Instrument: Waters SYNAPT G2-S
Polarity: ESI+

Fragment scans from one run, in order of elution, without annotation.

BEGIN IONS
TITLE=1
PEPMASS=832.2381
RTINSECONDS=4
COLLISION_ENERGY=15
147.0638 17
221.0841 49
222.0855 14
266.9972 28
281.0513 82
282.0493 23
326.9664 14
341.0135 32
355.0687 100
356.0687 49
357.0636 21
400.9849 12
415.0334 16
429.0896 12
END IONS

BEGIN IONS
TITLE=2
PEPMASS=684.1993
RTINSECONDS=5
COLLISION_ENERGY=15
147.0681 11
207.0326 36
221.0834 40
266.9994 23
281.0522 24
324.9851 16
341.0174 100
342.0192 41
343.0125 11
355.0698 36
356.0727 12
400.9832 13
429.0882 48
430.0830 15
END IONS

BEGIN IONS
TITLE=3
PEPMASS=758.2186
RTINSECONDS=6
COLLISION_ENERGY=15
147.0654 27
207.0325 28
221.0853 21
281.0508 100
282.0517 26
283.0492 13
326.9642 17
341.0122 25
341.0203 33
342.0181 18
355.0693 19
415.0389 15
429.0856 23
503.1055 17
END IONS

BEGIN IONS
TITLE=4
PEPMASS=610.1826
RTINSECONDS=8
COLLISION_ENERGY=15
147.0657 26
149.0440 9
221.0851 60
266.9982 71
267.9979 15
268.9957 12
281.0507 60
326.9633 11
355.0699 100
356.0707 25
357.0679 16
400.9837 23
415.0414 9
610.1750 10
END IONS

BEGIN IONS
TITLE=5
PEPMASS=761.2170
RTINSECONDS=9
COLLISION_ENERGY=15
149.0622 20
207.0323 41
221.0857 39
281.0489 75
281.0560 21
282.0525 56
283.0467 100
284.0462 43
341.0160 41
342.0146 31
343.0161 38
418.0353 24
430.0869 19
505.1039 19
END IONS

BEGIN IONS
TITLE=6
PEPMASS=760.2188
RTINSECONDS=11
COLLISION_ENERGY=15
147.0677 31
207.0337 41
221.0847 46
223.0820 24
281.0489 100
281.0574 42
282.0501 77
283.0481 51
327.9670 19
341.0168 56
342.0223 23
343.0167 35
355.0686 28
760.2179 22
END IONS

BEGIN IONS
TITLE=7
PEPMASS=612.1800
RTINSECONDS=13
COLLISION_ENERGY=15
147.0674 43
221.0848 79
222.0874 32
266.9927 28
266.9992 60
267.9978 73
268.9952 36
281.0528 45
282.0498 44
283.0506 31
355.0664 47
356.0680 100
356.0740 44
357.0688 48
END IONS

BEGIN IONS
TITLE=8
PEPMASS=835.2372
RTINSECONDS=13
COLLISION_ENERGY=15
147.0630 37
207.0322 36
221.0812 39
223.0807 30
266.9955 37
268.9963 35
281.0472 36
281.0531 48
283.0522 33
342.0149 28
355.0692 88
356.0698 100
357.0672 98
835.2429 32
END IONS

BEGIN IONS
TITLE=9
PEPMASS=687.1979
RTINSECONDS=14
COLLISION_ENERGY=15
147.0657 49
207.0310 33
221.0827 63
341.0117 52
341.0196 33
342.0173 100
343.0110 51
343.0201 44
344.0127 40
344.0215 35
357.0642 41
429.0841 34
431.0847 50
432.0807 41
END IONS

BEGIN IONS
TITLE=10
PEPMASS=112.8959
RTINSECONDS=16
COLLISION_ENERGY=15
101.0656 100
103.8469 56
107.1274 56
END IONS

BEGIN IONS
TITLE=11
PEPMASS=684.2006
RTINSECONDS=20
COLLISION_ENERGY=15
147.0662 27
207.0328 36
221.0850 41
267.0005 32
281.0504 20
324.9840 11
341.0180 100
342.0180 25
343.0189 12
355.0689 40
356.0681 15
429.0870 48
430.0883 20
431.0817 12
END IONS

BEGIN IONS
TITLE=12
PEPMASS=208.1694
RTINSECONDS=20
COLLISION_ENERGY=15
149.0800 4
162.0909 9
162.0970 9
163.0940 4
163.1015 4
165.1168 8
176.1071 9
177.1155 12
178.1231 32
179.1250 5
192.1379 100
193.1448 47
194.1524 5
208.1690 99
END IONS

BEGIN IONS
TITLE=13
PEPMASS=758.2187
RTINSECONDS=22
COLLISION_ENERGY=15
147.0654 30
207.0336 15
221.0853 20
267.0000 13
281.0510 100
282.0511 23
283.0470 10
326.9647 17
341.0181 43
342.0139 12
355.0680 14
415.0337 19
429.0852 18
503.1079 12
END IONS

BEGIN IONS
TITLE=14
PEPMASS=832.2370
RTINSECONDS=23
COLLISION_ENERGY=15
147.0666 16
221.0832 41
222.0853 17
266.9957 14
267.0027 16
281.0508 76
282.0526 12
283.0482 12
326.9679 13
341.0158 24
355.0692 100
356.0704 29
357.0665 17
832.2392 19
END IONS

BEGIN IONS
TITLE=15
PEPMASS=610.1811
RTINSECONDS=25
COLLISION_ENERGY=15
147.0658 22
221.0847 63
266.9989 50
267.0063 10
267.9995 16
268.9947 15
281.0513 49
355.0702 100
356.0677 22
356.0790 12
357.0680 19
400.9780 12
400.9875 17
415.0325 9
END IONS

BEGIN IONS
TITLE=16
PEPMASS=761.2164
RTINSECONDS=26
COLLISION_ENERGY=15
112.8952 32
147.0652 28
221.0854 35
266.9987 27
281.0495 100
282.0488 94
283.0463 65
326.9648 22
328.9591 20
342.0131 33
343.0180 28
355.0692 38
431.0900 23
505.1039 25
END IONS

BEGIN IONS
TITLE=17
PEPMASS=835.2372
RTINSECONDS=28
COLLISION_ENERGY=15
147.0665 63
193.0381 24
221.0837 100
222.0839 31
268.9937 27
281.0486 98
282.0517 55
283.0486 78
343.0183 33
355.0693 71
356.0685 74
357.0628 54
358.0633 29
835.2438 35
END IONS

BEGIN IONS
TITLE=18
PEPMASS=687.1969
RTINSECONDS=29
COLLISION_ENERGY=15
207.0308 23
221.0851 19
223.0828 50
341.0156 75
342.0196 53
343.0155 100
343.0240 20
344.0107 18
355.0663 19
357.0631 22
429.0867 25
430.0841 18
430.0964 22
431.0885 67
END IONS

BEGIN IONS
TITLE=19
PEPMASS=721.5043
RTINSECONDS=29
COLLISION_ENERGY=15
122.9715 100
133.0263 25
300.8569 29
302.8904 21
324.7777 34
349.7320 22
355.1608 21
426.3747 24
428.8155 26
551.5080 22
589.3606 34
688.5200 37
704.7253 38
721.4950 33
END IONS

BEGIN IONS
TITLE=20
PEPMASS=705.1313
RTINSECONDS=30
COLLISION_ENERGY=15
112.8949 10
136.1111 9
139.9136 7
234.8303 8
270.1259 7
288.2296 11
292.1615 13
415.3276 10
435.1090 8
441.3424 8
589.5566 11
607.7081 10
669.2496 8
705.1247 100
END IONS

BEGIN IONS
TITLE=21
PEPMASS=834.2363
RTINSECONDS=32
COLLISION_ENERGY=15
147.0650 31
207.0320 36
221.0845 60
222.0838 32
267.0003 76
268.0002 24
281.0515 100
282.0493 53
341.0189 37
355.0694 80
356.0630 27
356.0705 54
357.0659 55
358.0642 27
END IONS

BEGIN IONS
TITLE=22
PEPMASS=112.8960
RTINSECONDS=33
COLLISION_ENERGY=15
112.1130 100
END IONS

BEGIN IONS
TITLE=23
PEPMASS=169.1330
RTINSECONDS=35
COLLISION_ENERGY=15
100.1094 28
126.1282 27
141.0696 41
167.1775 37
169.1310 100
END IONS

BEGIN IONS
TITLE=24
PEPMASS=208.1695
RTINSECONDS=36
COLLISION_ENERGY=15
122.0615 5
136.0755 10
149.0828 6
162.0911 25
163.0966 6
165.1154 8
176.1083 29
177.1191 15
178.1244 53
192.1392 95
193.1444 73
193.1684 6
194.1504 6
208.1692 100
END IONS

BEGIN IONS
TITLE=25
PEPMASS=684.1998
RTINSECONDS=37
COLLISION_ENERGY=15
147.0664 17
207.0322 37
221.0844 37
266.9983 36
281.0506 25
324.9864 13
341.0176 100
342.0167 30
343.0141 15
355.0692 34
356.0703 12
429.0856 40
430.0865 19
684.1993 14
END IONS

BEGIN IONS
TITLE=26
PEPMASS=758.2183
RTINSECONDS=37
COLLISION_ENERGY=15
147.0662 34
207.0320 20
221.0796 11
221.0871 12
281.0505 100
282.0512 26
283.0499 16
326.9647 19
341.0181 42
342.0175 14
355.0673 17
415.0366 19
429.0891 11
503.1066 15
END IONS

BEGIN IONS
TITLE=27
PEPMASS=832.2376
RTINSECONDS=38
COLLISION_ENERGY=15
147.0648 26
207.0313 30
221.0843 52
222.0837 12
266.9998 33
281.0512 92
282.0546 16
326.9637 22
341.0186 21
355.0692 100
356.0714 28
357.0649 19
415.0357 12
832.2432 27
END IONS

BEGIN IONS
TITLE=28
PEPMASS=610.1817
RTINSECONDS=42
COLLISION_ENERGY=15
147.0662 30
149.0447 11
207.0329 20
221.0852 47
266.9988 85
268.0012 18
281.0511 64
282.0495 16
355.0687 100
356.0674 30
357.0649 23
400.9790 17
400.9912 12
402.9842 11
END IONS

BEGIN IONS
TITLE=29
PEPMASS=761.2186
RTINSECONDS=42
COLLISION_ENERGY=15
112.8958 22
147.0647 62
207.0316 25
221.0836 30
222.0843 36
281.0449 86
281.0533 87
282.0540 100
283.0465 97
327.9622 35
341.0167 55
342.0181 31
343.0154 57
356.0682 30
END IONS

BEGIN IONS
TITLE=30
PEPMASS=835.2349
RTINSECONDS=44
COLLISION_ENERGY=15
147.0634 31
207.0319 45
221.0842 78
222.0811 44
222.0903 30
266.9947 30
281.0529 95
282.0541 38
283.0490 39
298.9314 35
355.0686 100
356.0697 73
357.0652 35
357.0763 35
END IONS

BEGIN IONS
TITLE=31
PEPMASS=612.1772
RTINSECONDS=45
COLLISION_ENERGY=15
147.0660 46
149.0455 52
221.0858 49
266.9956 66
267.0026 63
268.0020 64
268.9925 31
281.0499 57
283.0488 44
355.0678 50
356.0640 41
356.0707 89
357.0639 100
402.9856 46
END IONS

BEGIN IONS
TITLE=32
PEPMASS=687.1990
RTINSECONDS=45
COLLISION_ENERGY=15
117.0207 18
207.0326 29
208.0359 20
221.0850 25
222.0867 21
223.0810 24
341.0197 48
342.0156 28
342.0258 20
343.0180 100
344.0148 29
355.0665 20
430.0915 19
431.0855 27
END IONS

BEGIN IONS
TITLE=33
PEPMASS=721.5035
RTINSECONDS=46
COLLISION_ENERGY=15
112.8950 66
114.8956 54
190.9709 46
323.0363 37
341.1931 37
380.6732 36
414.0806 50
417.2501 60
460.2812 50
465.3221 45
490.6640 52
493.6006 46
646.2726 36
721.5035 100
END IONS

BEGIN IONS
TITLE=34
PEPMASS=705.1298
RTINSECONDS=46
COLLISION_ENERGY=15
180.8747 21
209.0277 10
211.0053 11
250.7865 12
272.7969 12
283.2628 19
324.7166 12
338.9566 11
499.1561 11
526.8122 13
573.0503 12
674.7149 24
705.1270 100
705.1392 29
END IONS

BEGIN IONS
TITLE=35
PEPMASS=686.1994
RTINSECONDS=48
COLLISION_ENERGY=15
147.0662 34
207.0332 75
208.0321 22
221.0853 62
223.0816 25
266.9978 32
268.9975 28
281.0515 23
341.0175 100
342.0187 66
343.0157 78
355.0686 40
356.0673 22
431.0855 41
END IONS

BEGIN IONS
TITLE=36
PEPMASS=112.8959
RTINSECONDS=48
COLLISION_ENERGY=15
100.4169 34
106.0918 100
END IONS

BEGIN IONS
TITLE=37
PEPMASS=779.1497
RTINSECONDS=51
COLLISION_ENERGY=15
112.8951 24
112.8984 13
114.8921 14
133.0525 15
168.1358 15
169.1034 11
270.1762 10
505.6824 15
509.4496 12
538.5028 16
563.5137 13
667.3769 16
754.9269 16
779.1503 100
END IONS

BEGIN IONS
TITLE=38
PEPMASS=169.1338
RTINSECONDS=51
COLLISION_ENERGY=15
103.5520 100
109.0731 61
111.0573 42
119.4240 58
143.7971 44
169.1356 97
END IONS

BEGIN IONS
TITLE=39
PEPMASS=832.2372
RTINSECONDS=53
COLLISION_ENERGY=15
147.0658 15
207.0336 20
221.0825 33
221.0874 19
222.0862 20
266.9986 31
267.9997 20
281.0497 100
282.0514 28
283.0515 19
341.0162 31
355.0687 98
356.0709 39
357.0683 25
END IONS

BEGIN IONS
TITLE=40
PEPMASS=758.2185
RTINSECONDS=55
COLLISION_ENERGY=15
147.0656 25
207.0318 28
221.0858 30
222.0848 9
266.9992 17
281.0511 100
282.0472 16
282.0537 19
326.9653 12
341.0176 45
342.0175 18
355.0688 23
415.0384 10
429.0855 17
END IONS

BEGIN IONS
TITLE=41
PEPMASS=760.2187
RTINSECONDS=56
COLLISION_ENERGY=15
147.0639 14
207.0332 22
221.0849 19
229.0719 15
281.0522 100
282.0493 44
283.0504 22
320.1301 19
327.9650 18
341.0198 28
342.0179 23
343.0161 23
355.0713 13
702.0515 15
END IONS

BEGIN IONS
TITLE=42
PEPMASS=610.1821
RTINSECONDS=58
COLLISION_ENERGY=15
147.0662 29
221.0839 46
222.0867 12
250.9690 10
266.9989 79
267.9995 22
281.0470 27
281.0536 42
282.0553 9
326.9644 12
355.0691 100
356.0699 42
357.0657 28
400.9869 9
END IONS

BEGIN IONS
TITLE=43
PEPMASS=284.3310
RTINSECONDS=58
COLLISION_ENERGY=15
114.8933 5
119.0881 8
128.0648 3
130.0524 39
157.1024 4
166.0956 3
174.0744 5
187.0851 4
211.0949 3
225.9119 4
239.2443 3
240.9243 5
250.9690 8
284.3320 100
END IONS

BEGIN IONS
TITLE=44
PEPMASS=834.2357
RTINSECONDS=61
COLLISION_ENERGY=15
147.0673 22
207.0312 25
221.0840 42
222.0845 21
267.0004 26
281.0500 69
282.0529 33
283.0503 20
341.0182 17
355.0689 100
356.0718 45
357.0704 24
358.0697 17
834.2375 17
END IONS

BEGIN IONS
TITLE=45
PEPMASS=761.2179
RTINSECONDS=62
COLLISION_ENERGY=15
147.0691 28
207.0272 26
209.0350 23
268.0020 22
281.0508 100
282.0498 35
283.0475 63
283.0596 34
284.0497 30
342.0113 25
343.0133 67
355.0691 26
505.1101 29
761.2261 25
END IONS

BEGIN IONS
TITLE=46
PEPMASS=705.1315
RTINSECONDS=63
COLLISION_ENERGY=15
112.8944 14
133.9099 22
137.0990 10
226.8676 11
277.8222 7
407.3138 7
502.0609 7
585.3292 9
592.3698 6
652.7056 8
660.0984 8
683.9614 7
688.7006 6
705.1329 100
END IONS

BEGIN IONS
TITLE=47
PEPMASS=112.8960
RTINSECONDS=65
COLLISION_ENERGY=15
100.5542 60
101.9822 64
102.8459 71
103.3341 63
110.6513 88
111.2222 100
END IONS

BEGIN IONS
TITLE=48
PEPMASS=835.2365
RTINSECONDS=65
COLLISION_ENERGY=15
147.0659 48
177.8142 56
221.0847 97
223.0809 39
266.9987 69
268.0009 30
281.0505 64
282.0487 64
283.0500 50
327.9636 38
343.0150 46
355.0705 66
356.0679 72
357.0681 100
END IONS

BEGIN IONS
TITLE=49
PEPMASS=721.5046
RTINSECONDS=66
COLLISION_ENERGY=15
112.8939 74
176.8739 100
284.2647 30
344.0680 46
361.7068 38
366.3047 32
381.2617 35
426.3815 36
464.8237 42
578.5978 57
667.0916 31
695.5492 39
707.2925 31
718.3116 33
END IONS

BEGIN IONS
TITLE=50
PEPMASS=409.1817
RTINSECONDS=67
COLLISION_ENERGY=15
116.8907 20
121.1014 27
132.9647 16
211.0846 17
211.1829 15
244.1819 17
280.1600 25
301.1379 14
306.2822 14
311.2987 17
340.3157 14
341.2087 23
380.1319 15
409.1838 100
END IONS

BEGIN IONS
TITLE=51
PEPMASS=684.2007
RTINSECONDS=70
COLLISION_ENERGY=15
147.0651 36
207.0317 38
221.0849 44
266.9950 16
281.0518 31
282.0505 14
324.9849 14
341.0171 100
342.0200 27
343.0146 20
355.0692 34
400.9829 14
429.0872 50
430.0863 20
END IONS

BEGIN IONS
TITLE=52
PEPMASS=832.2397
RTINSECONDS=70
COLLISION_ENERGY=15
147.0658 20
207.0333 21
221.0853 50
266.9985 29
281.0516 70
282.0518 17
283.0500 9
326.9638 12
341.0199 19
355.0699 100
356.0699 39
357.0696 12
415.0366 13
832.2371 12
END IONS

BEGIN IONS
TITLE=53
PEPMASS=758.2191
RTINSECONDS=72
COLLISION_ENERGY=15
147.0658 30
207.0325 11
221.0854 27
266.9963 15
281.0512 100
282.0507 38
283.0485 16
326.9633 18
341.0162 43
342.0181 21
355.0700 19
429.0851 13
503.1027 20
758.2202 13
END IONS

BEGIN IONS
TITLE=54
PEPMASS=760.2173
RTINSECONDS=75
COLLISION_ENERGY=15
147.0637 21
207.0324 33
221.0837 51
222.0842 21
266.9955 29
281.0482 100
281.0554 44
282.0480 32
282.0550 47
283.0479 45
341.0191 74
342.0193 28
343.0178 40
355.0693 21
END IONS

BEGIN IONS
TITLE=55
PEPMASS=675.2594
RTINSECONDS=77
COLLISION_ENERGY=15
127.0503 9
165.0488 7
170.0551 2
210.0876 32
211.0921 2
304.1642 5
337.0225 1
343.0722 5
371.1027 8
469.1196 1
513.2455 10
581.2382 3
637.3076 3
675.2599 100
END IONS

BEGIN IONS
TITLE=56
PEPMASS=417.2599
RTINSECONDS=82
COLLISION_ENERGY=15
119.0856 4
120.0891 2
417.2599 100
END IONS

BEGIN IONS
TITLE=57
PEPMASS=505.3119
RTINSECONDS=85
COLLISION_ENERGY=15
505.3120 100
END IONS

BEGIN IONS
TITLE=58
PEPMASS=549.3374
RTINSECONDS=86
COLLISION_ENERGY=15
549.3375 100
549.4351 1
END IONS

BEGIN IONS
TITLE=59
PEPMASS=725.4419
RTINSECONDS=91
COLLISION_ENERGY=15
725.4423 100
END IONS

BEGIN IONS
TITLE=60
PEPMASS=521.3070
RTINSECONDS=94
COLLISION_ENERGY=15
521.3069 100
END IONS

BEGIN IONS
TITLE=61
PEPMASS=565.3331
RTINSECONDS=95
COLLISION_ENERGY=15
565.3332 100
END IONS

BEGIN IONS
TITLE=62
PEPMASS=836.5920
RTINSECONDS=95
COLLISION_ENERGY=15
133.0842 15
133.0918 4
222.0839 4
344.0172 4
351.2202 5
356.0735 4
357.0660 5
432.1016 5
438.1434 4
810.5872 4
819.5515 8
819.5723 13
820.5680 16
836.5901 100
END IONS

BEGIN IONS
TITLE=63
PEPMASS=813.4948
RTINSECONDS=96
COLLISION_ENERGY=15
812.4819 6
812.4993 2
812.5263 1
812.9771 3
812.9987 4
813.4943 100
813.9884 4
END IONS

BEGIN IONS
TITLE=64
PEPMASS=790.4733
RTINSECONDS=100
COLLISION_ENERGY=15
133.0859 3
177.1155 2
184.0729 7
195.0009 3
198.9729 3
198.9771 1
599.5026 1
621.4835 2
754.4450 2
754.9471 3
755.4382 3
783.0335 2
783.5418 1
790.4769 100
END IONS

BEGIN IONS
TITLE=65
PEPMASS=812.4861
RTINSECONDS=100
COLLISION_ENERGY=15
133.0858 2
184.0706 1
184.0752 2
753.4811 1
754.4904 1
755.4905 1
776.4477 1
776.4589 3
776.9368 1
776.9614 3
777.4517 1
777.4716 1
805.0588 1
812.4894 100
END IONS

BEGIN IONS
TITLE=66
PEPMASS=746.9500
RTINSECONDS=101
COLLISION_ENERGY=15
307.9347 22
307.9408 11
504.1739 10
539.0979 11
578.5590 13
636.4901 11
651.2162 12
710.4205 12
711.4160 14
731.5126 16
732.5161 15
745.3707 11
746.9469 100
746.9608 85
END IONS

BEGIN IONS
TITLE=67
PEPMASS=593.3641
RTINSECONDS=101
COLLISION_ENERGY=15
593.2468 1
593.3644 100
END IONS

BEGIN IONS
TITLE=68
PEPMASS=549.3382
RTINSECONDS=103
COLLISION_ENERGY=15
298.3488 1
549.3386 100
END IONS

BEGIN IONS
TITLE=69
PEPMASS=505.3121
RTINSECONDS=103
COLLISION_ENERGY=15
505.3126 100
505.3383 2
505.4987 1
END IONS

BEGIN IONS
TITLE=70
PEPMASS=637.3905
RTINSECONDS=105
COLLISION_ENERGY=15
283.2629 1
337.0232 1
525.1804 2
581.2445 3
582.2513 1
637.3899 100
END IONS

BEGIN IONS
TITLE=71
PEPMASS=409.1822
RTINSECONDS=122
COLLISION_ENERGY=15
105.0705 1
112.0742 1
129.0742 1
133.1008 1
199.1496 1
352.1129 1
409.1819 100
END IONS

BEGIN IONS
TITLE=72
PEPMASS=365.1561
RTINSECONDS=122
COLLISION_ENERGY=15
105.0702 2
107.0452 2
109.0775 3
143.0842 2
146.1064 2
155.0874 3
182.9258 2
185.0970 2
197.1308 2
306.2333 3
307.2657 3
324.3287 2
326.9662 3
365.1566 100
END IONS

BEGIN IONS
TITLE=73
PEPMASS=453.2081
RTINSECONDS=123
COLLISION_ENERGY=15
297.2944 1
313.2748 2
453.2079 100
END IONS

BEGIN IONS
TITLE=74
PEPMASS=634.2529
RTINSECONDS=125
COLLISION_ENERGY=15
531.1910 21
532.1932 5
533.1913 3
547.1856 100
548.1876 26
549.1801 11
549.1931 5
550.1901 3
576.2350 3
581.2394 2
634.2528 37
END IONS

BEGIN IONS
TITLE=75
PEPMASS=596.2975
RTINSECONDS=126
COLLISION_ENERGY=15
126.0255 12
127.0328 18
185.0983 100
186.1019 18
196.1445 13
198.1052 24
210.1051 13
210.1602 14
211.1139 26
212.1202 19
278.1842 23
552.3079 87
553.3062 18
596.2936 35
END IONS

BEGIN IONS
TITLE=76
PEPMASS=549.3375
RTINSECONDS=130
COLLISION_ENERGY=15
185.0941 1
185.1008 1
198.1074 1
211.1146 1
236.1736 1
278.1880 1
298.3457 2
299.3500 1
327.0737 1
427.2149 1
427.2242 1
453.2031 1
495.2642 1
549.3381 100
END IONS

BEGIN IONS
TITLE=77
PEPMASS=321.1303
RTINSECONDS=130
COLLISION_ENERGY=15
107.0867 56
111.0915 63
148.0992 62
181.0896 50
209.1319 65
245.1631 69
248.9878 50
249.9876 48
265.0197 72
266.9965 66
275.1527 47
281.0508 50
305.1870 87
321.1302 100
END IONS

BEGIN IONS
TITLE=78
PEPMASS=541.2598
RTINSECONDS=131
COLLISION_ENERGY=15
104.1090 1
166.0645 1
184.0727 4
401.0927 1
483.2460 1
509.5171 1
526.3251 1
541.2607 100
END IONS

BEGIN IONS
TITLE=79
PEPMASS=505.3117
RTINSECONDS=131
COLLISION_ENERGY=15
104.1066 1
235.1069 1
269.1306 1
341.1808 1
382.0306 1
408.0832 1
505.3117 100
END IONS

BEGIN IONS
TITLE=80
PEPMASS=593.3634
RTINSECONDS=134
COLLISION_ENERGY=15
126.0247 3
127.0320 3
185.0978 15
196.1449 3
198.1062 4
201.1026 2
210.1069 4
211.1172 3
212.1217 2
236.1757 2
278.1859 3
384.1925 4
552.3069 16
593.3646 100
END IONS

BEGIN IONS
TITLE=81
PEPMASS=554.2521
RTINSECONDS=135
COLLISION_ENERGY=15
163.9787 17
411.2222 13
411.2321 34
429.2403 71
500.2175 69
501.2283 12
518.2287 68
518.2391 31
519.2283 14
519.2419 12
520.2268 16
536.2401 77
537.2468 19
554.2528 100
END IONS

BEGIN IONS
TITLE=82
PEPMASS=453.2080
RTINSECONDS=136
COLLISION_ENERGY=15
313.2791 1
453.2080 100
END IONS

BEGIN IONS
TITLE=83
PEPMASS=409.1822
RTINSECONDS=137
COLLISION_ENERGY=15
215.1462 1
311.1908 1
388.6664 1
409.1822 100
END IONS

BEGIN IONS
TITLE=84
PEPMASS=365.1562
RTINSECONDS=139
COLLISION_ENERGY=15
108.0773 3
123.0820 2
134.0975 3
147.0686 3
156.0964 2
173.1341 3
202.9239 4
212.0864 3
225.1646 4
241.1623 3
326.9649 7
326.9732 4
327.9590 3
365.1556 100
END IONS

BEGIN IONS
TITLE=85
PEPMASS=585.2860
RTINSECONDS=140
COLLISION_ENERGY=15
585.2861 100
END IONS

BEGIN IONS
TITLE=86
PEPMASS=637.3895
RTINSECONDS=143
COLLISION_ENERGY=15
337.0173 1
337.0259 1
549.1729 1
549.1907 2
550.1852 1
581.2357 1
581.2504 1
637.3904 100
END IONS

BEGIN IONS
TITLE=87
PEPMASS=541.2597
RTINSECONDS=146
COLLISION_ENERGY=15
184.0749 3
541.2607 100
END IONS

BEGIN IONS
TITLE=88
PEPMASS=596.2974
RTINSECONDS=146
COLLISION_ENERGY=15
126.0243 13
127.0328 20
185.0987 85
196.1449 18
198.1059 45
201.1029 16
210.1063 21
211.1142 25
278.1848 29
354.1850 17
384.1941 20
552.3074 100
553.3127 21
596.2979 24
END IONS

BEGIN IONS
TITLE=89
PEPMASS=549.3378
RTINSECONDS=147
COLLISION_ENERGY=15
127.0337 1
137.0712 1
184.0775 1
185.0983 3
196.1434 1
198.1066 2
210.1079 1
211.1128 2
212.1222 1
298.3473 1
328.1711 1
356.2010 1
384.1932 1
549.3378 100
END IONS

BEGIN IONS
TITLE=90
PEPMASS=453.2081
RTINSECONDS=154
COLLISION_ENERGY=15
103.0388 1
125.0969 1
145.1023 1
161.0933 1
241.1960 1
295.1675 1
313.2705 1
314.2735 1
433.2710 1
453.2079 100
END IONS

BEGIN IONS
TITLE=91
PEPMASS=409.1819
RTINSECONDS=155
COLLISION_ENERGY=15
143.0854 2
157.0977 1
169.0992 1
171.1155 1
178.0617 1
228.1768 1
244.0540 1
250.1734 1
299.2600 1
302.1700 1
323.7289 1
386.6718 1
393.3632 1
409.1820 100
END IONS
